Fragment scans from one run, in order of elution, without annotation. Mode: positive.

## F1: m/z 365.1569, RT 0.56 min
305.152:5 363.163:100 365.157:68

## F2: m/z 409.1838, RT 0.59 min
305.155:2 327.056:2 349.185:3 407.188:44 409.184:100

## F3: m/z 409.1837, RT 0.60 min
171.136:3 214.007:2 223.141:2 349.177:6 365.158:2 382.255:3 390.196:2 391.192:2 407.188:37 409.184:100

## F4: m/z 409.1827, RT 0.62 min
171.140:3 188.074:2 349.185:6 407.187:43 409.183:100

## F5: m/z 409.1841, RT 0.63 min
203.050:1 277.111:1 323.161:1 349.189:4 350.184:1 357.312:1 364.914:1 407.185:29 409.184:100

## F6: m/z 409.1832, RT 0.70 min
349.184:12 350.183:6 407.188:94 409.183:100

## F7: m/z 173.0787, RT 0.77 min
84.052:13 90.901:11 104.009:14 122.020:14 130.968:12 150.017:20 150.912:14 156.063:11 173.076:100

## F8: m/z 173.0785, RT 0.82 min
84.960:10 85.945:11 86.095:10 123.005:11 125.096:11 145.102:11 150.017:11 154.966:10 170.042:11 173.077:100

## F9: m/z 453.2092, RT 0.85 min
110.967:2 151.104:2 283.170:1 385.905:2 393.210:11 394.305:1 451.212:37 453.210:100

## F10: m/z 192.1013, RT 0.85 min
91.052:11 100.992:11 128.054:15 131.085:9 134.056:20 150.090:15 163.982:8 168.945:8 172.977:11 192.103:100

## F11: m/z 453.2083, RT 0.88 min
393.208:13 451.216:74 453.210:100

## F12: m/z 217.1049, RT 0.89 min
82.015:9 95.085:5 122.961:7 143.071:5 144.080:5 155.073:8 167.023:7 173.080:13 182.124:7 217.104:100

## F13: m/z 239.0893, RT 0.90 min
89.061:20 121.029:7 133.086:13 175.114:7 181.082:7 182.928:10 186.941:9 220.142:7 228.929:12 239.091:100

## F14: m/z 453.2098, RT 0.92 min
393.211:19 394.212:6 451.216:100 453.211:76

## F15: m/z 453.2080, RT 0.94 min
359.245:5 393.211:22 451.217:100 453.208:64

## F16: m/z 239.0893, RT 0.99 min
89.060:9 89.942:7 102.944:6 111.120:10 133.091:8 159.031:8 165.125:7 195.105:7 206.931:10 239.087:100

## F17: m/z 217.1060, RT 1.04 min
107.044:8 113.966:6 129.056:8 133.928:8 139.076:7 155.068:7 163.152:8 173.088:8 174.085:6 217.104:100

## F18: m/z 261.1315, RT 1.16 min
147.108:19 154.064:17 171.118:16 190.970:14 213.963:14 238.923:20 253.978:16 255.933:14 259.114:15 261.129:100

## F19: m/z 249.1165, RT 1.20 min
87.044:10 132.960:7 155.968:10 193.078:4 203.026:6 203.934:12 207.050:10 234.164:10 245.057:8 249.120:100

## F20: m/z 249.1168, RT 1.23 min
109.101:13 138.074:11 145.021:14 148.054:14 161.061:10 181.037:11 186.077:16 195.033:14 231.136:11 249.119:100

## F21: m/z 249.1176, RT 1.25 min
105.071:8 158.063:5 161.065:9 177.022:10 189.047:14 193.077:7 233.069:9 237.073:7 241.038:7 249.117:100

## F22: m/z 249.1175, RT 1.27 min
95.084:13 132.995:9 161.065:14 163.023:14 178.994:6 203.936:8 205.022:6 231.063:6 245.060:6 249.115:100

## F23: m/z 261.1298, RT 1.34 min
115.052:12 132.084:11 148.962:9 161.944:10 166.980:9 167.970:12 198.017:8 234.030:8 254.887:12 261.128:100

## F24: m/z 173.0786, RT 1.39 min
90.952:13 108.913:17 119.062:12 126.998:12 128.106:14 131.959:14 143.997:39 150.007:18 162.007:19 173.077:100

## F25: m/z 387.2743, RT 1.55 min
178.121:11 205.130:100 206.134:10

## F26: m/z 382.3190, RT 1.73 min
95.049:5 123.116:6 156.139:61 157.141:10 166.009:7 179.019:9 183.149:100 184.067:5 184.154:13 293.182:7

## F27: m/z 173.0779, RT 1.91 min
84.961:14 108.913:7 122.018:10 146.051:7 147.030:11 150.013:11 160.032:11 167.961:10 173.077:100

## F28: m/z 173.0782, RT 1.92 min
79.050:12 102.968:10 122.028:19 130.964:11 148.969:13 149.958:12 155.978:12 167.944:16 171.088:10 173.080:100

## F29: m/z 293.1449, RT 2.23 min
137.011:7 145.016:9 163.026:21 177.114:7 205.100:7 207.052:7 251.079:10 271.131:11 277.094:12 293.143:100

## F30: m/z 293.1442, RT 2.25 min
82.013:12 139.054:18 161.066:19 163.030:11 174.075:11 189.044:11 207.057:14 251.082:24 272.136:10 293.142:100

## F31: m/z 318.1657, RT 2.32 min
89.062:22 133.083:7 159.085:5 177.114:4 188.073:4 211.070:8 271.098:9 315.666:4 316.157:9 318.166:100

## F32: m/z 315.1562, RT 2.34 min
89.061:5 120.079:6 145.016:5 161.064:5 163.029:5 207.054:9 251.078:13 277.096:13 313.225:6 315.158:100

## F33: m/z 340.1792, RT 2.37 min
89.058:5 133.087:2 144.077:2 155.102:2 177.113:1 214.005:1 228.109:1 337.674:2 338.171:3 340.180:100

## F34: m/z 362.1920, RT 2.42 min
89.060:17 131.072:2 133.085:12 134.091:3 144.078:4 166.094:2 177.113:3 178.117:2 359.685:5 362.194:100

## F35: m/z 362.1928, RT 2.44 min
80.055:8 89.059:60 102.069:6 111.075:5 133.085:37 146.095:5 155.100:11 177.114:9 188.100:4 362.191:100

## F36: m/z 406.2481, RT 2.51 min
80.055:13 87.043:13 89.060:100 102.068:19 124.079:14 133.085:84 155.100:16 166.090:7 177.112:29 403.711:9

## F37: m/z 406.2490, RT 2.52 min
80.055:18 87.043:9 89.060:100 102.067:17 124.081:8 133.085:58 155.099:8 164.103:8 177.113:25 403.710:6

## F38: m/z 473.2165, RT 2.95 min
95.048:58 142.075:52 185.098:50 231.109:57 281.114:53 353.174:50 367.187:77 413.197:66 437.193:53 473.218:100

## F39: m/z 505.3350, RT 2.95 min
87.043:2 89.061:1 97.065:1 124.078:1 129.090:1 177.116:1 212.092:1 439.310:1 503.319:19 505.335:100

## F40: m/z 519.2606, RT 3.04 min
95.083:18 131.086:23 133.083:26 142.939:100 157.102:18 207.119:21 217.121:17 381.207:21 399.224:24 441.231:19

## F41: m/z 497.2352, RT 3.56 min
105.071:5 133.100:6 175.150:5 315.192:4 317.180:5 377.183:4 435.239:12 437.209:21 495.257:55 497.235:100

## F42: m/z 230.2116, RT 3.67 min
90.056:3 124.085:3 129.073:3 129.948:2 185.092:3 201.157:2 202.219:30 212.202:17 224.952:5 230.213:100

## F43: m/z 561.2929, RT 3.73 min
117.071:8 119.083:5 131.085:13 145.102:19 159.115:5 201.163:100 202.168:11 259.209:8 261.183:11 319.229:5

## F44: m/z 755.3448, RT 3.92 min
121.101:5 171.116:6 253.193:11 515.268:5 573.304:6 575.284:8 635.304:5 753.370:21 753.499:100 755.347:75

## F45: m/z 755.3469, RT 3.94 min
133.097:5 183.119:5 253.193:16 254.199:5 515.265:5 575.284:6 635.309:5 753.364:16 753.498:100 755.351:58

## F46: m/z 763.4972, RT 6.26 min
311.294:10 703.499:6 761.502:80 763.500:100

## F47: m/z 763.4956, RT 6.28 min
99.079:3 311.297:4 761.502:57 763.495:100

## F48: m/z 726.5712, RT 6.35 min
89.060:13 121.102:6 133.086:8 311.295:100 312.300:28 443.370:6 552.533:6 681.515:7 682.513:6 726.577:74

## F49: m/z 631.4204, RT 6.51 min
81.068:2 95.088:2 132.091:2 137.131:2 151.075:2 298.163:2 311.309:2 444.734:2 629.423:23 631.417:100

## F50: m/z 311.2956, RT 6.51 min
98.986:6 111.081:6 163.148:7 237.151:5 268.214:5 283.161:5 309.237:3 311.295:100

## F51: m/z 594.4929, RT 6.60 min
87.044:4 89.060:9 121.098:5 311.294:100 312.300:20 549.439:5 591.388:7 592.390:7 592.412:6 594.495:72

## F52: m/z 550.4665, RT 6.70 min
95.087:8 121.101:11 193.047:10 291.230:8 311.294:100 312.302:21 313.299:11 331.328:9 505.405:9 550.473:51

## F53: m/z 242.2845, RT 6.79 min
174.185:6 205.130:8 206.200:6 242.287:100

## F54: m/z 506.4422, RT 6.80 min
109.098:6 131.085:6 164.120:5 213.145:6 311.294:100 312.289:11 339.329:8 377.226:6 488.408:6 506.439:11

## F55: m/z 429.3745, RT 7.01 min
121.066:5 137.097:7 165.090:100 166.096:10 177.092:5 283.263:10 429.368:16

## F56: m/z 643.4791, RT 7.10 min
95.086:1 205.189:1 227.242:1 233.179:1 339.337:1 340.332:1 341.333:1 407.340:1 641.362:1 643.476:100

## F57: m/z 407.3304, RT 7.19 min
98.983:100 116.993:8 147.121:5 157.100:4 294.173:8 295.177:4 405.323:10 407.330:9

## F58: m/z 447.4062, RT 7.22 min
83.087:18 85.098:20 89.060:100 98.987:13 133.085:52 151.095:14 165.092:12 177.114:19 195.122:60 447.400:15

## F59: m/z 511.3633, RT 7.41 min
93.070:8 94.073:4 109.096:4 223.246:5 233.229:5 273.219:5 369.370:5 377.377:6 509.423:7 511.365:100

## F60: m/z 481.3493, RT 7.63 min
82.066:3 98.985:43 100.989:5 116.994:3 169.058:4 264.271:5 300.285:3 425.349:3 446.376:3 481.350:100

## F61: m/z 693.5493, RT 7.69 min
89.059:5 133.087:7 367.356:100 368.360:23 369.360:5 552.533:19 553.535:8

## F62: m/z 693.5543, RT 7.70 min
81.070:6 133.087:10 137.104:6 326.306:6 327.316:5 367.356:100 368.363:18 552.537:33 553.540:18 693.563:45

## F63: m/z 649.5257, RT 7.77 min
89.060:16 133.085:5 367.358:100 368.359:22 509.459:8 647.436:6

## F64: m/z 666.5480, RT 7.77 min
83.085:6 89.061:5 95.084:6 128.033:10 283.265:7 367.357:100 368.361:18 649.520:10 663.493:40 664.485:19

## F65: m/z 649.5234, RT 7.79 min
264.270:4 367.357:100 368.361:24 509.453:10

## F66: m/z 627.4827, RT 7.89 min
85.103:1 181.089:1 185.156:1 253.145:1 321.330:1 322.332:1 445.398:1 565.447:1 625.458:8 627.480:100

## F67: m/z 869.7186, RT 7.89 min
98.984:100 116.994:7 267.171:18 435.359:24 436.360:8 459.216:5 533.255:15 592.265:8 593.276:21 594.281:9

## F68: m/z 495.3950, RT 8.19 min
98.984:100 116.995:12 495.400:11

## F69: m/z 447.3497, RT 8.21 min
85.099:21 98.982:13 99.116:21 135.118:13 139.075:22 141.164:13 149.024:100 167.031:12 289.289:16 445.342:13

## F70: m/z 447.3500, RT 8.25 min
81.071:24 85.100:100 95.083:17 98.986:34 139.073:50 141.161:25 149.022:100 167.033:19 417.366:17 445.365:23

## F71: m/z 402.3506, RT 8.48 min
81.071:5 123.046:6 136.054:14 137.059:27 138.064:6 149.096:6 150.066:8 177.090:16 400.373:18 402.348:100

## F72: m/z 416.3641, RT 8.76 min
85.102:4 122.072:5 150.068:8 151.076:71 152.079:8 177.092:9 191.105:15 413.373:4 414.394:6 416.365:100

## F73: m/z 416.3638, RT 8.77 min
123.080:6 150.067:12 151.075:61 152.081:5 177.092:7 191.104:12 192.112:3 205.122:4 414.383:7 416.364:100

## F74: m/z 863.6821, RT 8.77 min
227.201:12 255.232:99 256.236:15 283.263:100 284.268:19 311.293:14

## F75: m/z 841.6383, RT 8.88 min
255.233:5 256.234:2 283.263:6 284.269:4 297.278:2 311.296:6 312.296:3 585.404:2 837.679:3 841.636:100

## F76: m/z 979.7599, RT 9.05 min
255.232:16 283.262:100 284.265:16 311.293:19

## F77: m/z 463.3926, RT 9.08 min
98.984:100 99.119:5 116.995:18 443.376:7 461.379:9 463.394:12

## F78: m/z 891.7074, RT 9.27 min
255.231:15 283.262:100 284.265:19 311.292:12

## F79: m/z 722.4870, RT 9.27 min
327.074:29 383.138:17 439.201:60 440.204:21 495.261:86 496.266:25 551.321:21 607.390:22 663.450:100 664.458:49

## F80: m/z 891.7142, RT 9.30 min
255.231:17 283.263:100 284.266:19 311.296:18 312.298:5

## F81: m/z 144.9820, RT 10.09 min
80.941:7 121.966:100 131.958:13 133.957:5 144.980:16

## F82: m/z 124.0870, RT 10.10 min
83.062:4 124.088:100

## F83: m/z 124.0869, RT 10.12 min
100.949:5 124.087:100

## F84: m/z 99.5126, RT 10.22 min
84.946:7 87.007:19 88.005:32 89.006:11 94.940:7 96.009:44 97.010:100

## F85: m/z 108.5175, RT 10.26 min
78.000:9 87.005:32 89.004:11 94.952:11 95.991:15 96.010:100 97.010:53 98.014:13 105.014:13 106.016:20

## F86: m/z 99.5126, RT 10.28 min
82.997:7 83.997:5 87.004:100 87.052:8 88.004:28 96.009:98 96.098:13 97.010:90 97.028:14 98.008:15

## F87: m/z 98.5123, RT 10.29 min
86.006:7 87.005:37 90.946:7 95.011:5 96.010:100 97.009:34

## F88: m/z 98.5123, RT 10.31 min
79.019:13 87.004:100 87.036:16 88.006:18 95.016:14 95.029:28 96.011:52 97.007:14

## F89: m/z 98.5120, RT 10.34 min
77.996:6 87.004:72 88.004:15 95.011:21 96.009:100 97.009:18

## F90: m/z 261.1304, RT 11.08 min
138.081:12 155.105:9 169.098:11 199.915:13 208.884:13 217.880:13 232.122:14 253.880:10 259.118:11 261.130:100

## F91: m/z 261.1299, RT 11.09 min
179.900:9 190.875:5 192.979:10 204.943:11 208.881:10 219.937:11 226.894:13 237.949:9 259.118:15 261.130:100

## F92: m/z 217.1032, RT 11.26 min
105.933:6 111.040:4 114.976:9 132.956:6 133.930:16 167.950:7 173.079:8 192.960:8 215.079:7 217.103:100

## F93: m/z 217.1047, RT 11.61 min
198.174:13 217.103:100

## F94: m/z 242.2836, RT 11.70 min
181.158:9 242.285:100

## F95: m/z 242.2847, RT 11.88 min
85.102:8 157.043:12 190.864:8 242.282:100

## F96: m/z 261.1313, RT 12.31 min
208.884:12 226.895:14 238.913:10 255.882:11 259.116:26 259.241:11 261.132:100

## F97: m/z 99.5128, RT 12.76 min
78.001:5 79.000:7 87.005:78 88.005:35 88.022:9 89.003:16 90.946:4 96.010:90 96.977:8 97.011:100

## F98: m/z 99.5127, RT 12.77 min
77.997:6 87.004:59 88.005:24 95.885:15 96.010:100 97.010:73 98.009:12

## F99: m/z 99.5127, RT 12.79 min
74.938:4 87.004:17 88.004:19 96.010:15 97.010:100

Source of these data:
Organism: Homo sapiens
Mass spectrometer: maXis
Study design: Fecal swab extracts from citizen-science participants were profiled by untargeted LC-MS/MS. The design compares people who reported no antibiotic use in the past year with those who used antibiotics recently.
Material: feces (swab extract)
Method: RP C18 LC-MS/MS positive, maXis qTOF
Extract: 90% ethanol
Title: AMG 500 antibiotics 09222016
